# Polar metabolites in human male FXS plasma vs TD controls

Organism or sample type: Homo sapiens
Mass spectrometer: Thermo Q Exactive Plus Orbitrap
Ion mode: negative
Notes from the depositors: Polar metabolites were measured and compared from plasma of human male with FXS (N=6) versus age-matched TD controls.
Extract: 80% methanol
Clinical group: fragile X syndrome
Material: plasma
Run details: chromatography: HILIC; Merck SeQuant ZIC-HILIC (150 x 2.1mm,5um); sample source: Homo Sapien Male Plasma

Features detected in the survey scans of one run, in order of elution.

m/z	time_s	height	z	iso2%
190.035	498	5.3e5	-	-
158.008	498	5.2e5	-	-
328.046	498	4.1e5	-	-
266.089	498	2.2e5	-	-
305.012	498	1.4e5	-	-
157.061	498	1.4e5	-	-
135.055	498	1.3e5	-	-
257.078	498	1.3e5	-	-
145.013	498	9.6e4	-	-
152.034	498	9.4e4	-	-
299.097	498	9.0e4	-	-
195.029	498	8.5e4	-	-
212.094	498	7.6e4	-	-
243.018	498	3.0e5	-	-
449.000	498	8.5e4	-	-
473.163	498	7.9e4	-	-
152.001	500	6.0e5	-	-
557.184	500	5.7e5	1	-
212.020	500	5.2e5	-	-
171.077	500	5.2e5	-	-
188.056	500	3.9e5	-	-
467.010	500	3.9e5	1	-
191.019	500	3.5e5	-	-
193.035	500	3.5e5	-	-
194.905	500	3.1e5	-	-
216.064	500	2.9e5	-	-
265.148	500	2.9e5	1	-
139.006	500	2.9e5	-	-
197.055	500	2.0e5	-	-
110.974	500	1.8e5	-	-
200.056	500	1.7e5	-	-
293.045	500	1.6e5	-	-
212.056	500	1.6e5	-	-
272.078	500	1.4e5	-	-
155.045	500	1.4e5	-	-
116.024	500	1.3e5	-	-
431.001	500	1.3e5	-	-
173.056	500	1.2e5	-	-
371.022	500	1.2e5	-	-
377.002	500	1.2e5	-	-
253.083	500	1.1e5	-	-
126.055	500	1.0e5	-	-
169.061	500	1.0e5	-	-
208.028	500	9.6e4	-	-
183.067	500	9.5e4	-	-
319.103	500	9.3e4	-	-
267.072	500	8.7e4	-	-
329.124	500	8.1e4	-	-
299.025	500	7.4e4	-	-
271.094	500	6.6e4	-	-
297.153	500	4.7e5	1	-
339.200	500	4.4e5	1	-
428.095	500	1.9e5	-	-
342.998	500	1.8e5	-	-
275.023	500	1.7e5	1	-
454.045	500	1.3e5	-	-
336.898	500	1.3e5	-	-
567.088	500	1.2e5	-	-
497.082	500	9.6e4	-	-
341.109	501	6.9e5	1	-
170.996	501	5.1e5	-	-
91.029	501	4.5e5	-	-
122.975	501	4.3e5	-	-
135.944	501	4.3e5	-	-
137.939	501	2.0e5	-	-
94.976	501	1.8e5	-	-
243.062	501	1.6e5	-	-
103.002	501	1.5e5	-	-
74.992	501	1.4e5	-	-
231.062	501	1.3e5	-	-
193.071	501	1.1e5	-	-
236.056	501	9.4e4	-	-
250.039	501	9.0e4	-	-
267.066	501	7.4e4	-	-
447.038	501	2.7e5	-	-
232.028	501	2.5e5	-	-
546.108	501	7.0e4	-	-
133.051	502	4.3e5	-	-
254.067	502	1.7e5	-	-
135.030	502	1.6e5	-	-
429.028	503	1.0e5	-	-
75.007	504	6.5e5	-	-
475.100	504	2.5e5	-	-
333.039	504	1.5e5	-	-
545.105	504	3.2e5	-	-
540.119	504	7.4e4	-	-
261.073	505	2.1e5	-	-
108.038	505	9.0e4	-	-
344.006	505	5.4e5	-	-
291.153	505	1.2e5	-	-
603.260	505	9.0e4	-	-
617.276	505	7.7e4	-	-
291.125	507	1.8e5	-	-
291.135	508	4.7e5	-	-
329.092	508	3.8e5	-	-
141.018	508	3.8e5	-	-
283.016	508	1.9e5	-	-
123.044	508	1.4e5	-	-
116.034	508	1.4e5	-	-
123.042	509	5.8e5	-	-
